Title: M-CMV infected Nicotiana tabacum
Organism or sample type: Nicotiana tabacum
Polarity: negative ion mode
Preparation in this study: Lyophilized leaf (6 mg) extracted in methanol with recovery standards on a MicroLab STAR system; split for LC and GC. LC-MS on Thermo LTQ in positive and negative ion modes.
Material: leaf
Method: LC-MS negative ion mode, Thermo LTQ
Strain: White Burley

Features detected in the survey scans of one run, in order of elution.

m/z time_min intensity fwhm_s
831.1 4.15 5.9e2 2
887.5 4.15 5.8e2 4
439.0 4.15 5.8e2 6
494.4 4.15 4.8e2 3
660.9 4.15 4.1e2 6
154.3 4.16 3.3e3 2
677.5 4.16 3.1e3 3
297.4 4.16 2.1e3 3
365.1 4.16 1.7e3 2
844.4 4.16 1.6e3 3
433.0 4.16 1.4e3 5
390.1 4.16 1.2e3 5
296.5 4.16 1.2e3 2
699.5 4.16 9.3e2 4
942.9 4.16 7.0e2 4
926.8 4.16 6.0e2 4
692.7 4.16 5.5e2 4
732.9 4.16 4.4e2 3
363.0 4.17 2.1e3 2
153.2 4.17 1.7e3 7
455.1 4.17 1.2e3 6
414.9 4.17 9.3e2 1
700.3 4.17 8.5e2 5
974.6 4.17 5.0e2 4
782.5 4.17 4.8e2 5
580.5 4.17 4.5e2 4
584.4 4.17 4.1e2 5
803.3 4.18 3.6e3 5
469.0 4.18 6.6e2 2
423.4 4.18 5.2e2 4
669.3 4.18 5.1e2 9
567.2 4.18 5.0e2 3
313.2 4.18 5.0e2 5
538.8 4.18 4.8e2 8
531.3 4.18 4.8e2 4
532.4 4.18 4.7e2 5
546.6 4.18 4.6e2 4
715.8 4.18 4.3e2 5
323.2 4.18 1.7e3 3
420.4 4.18 5.0e2 7
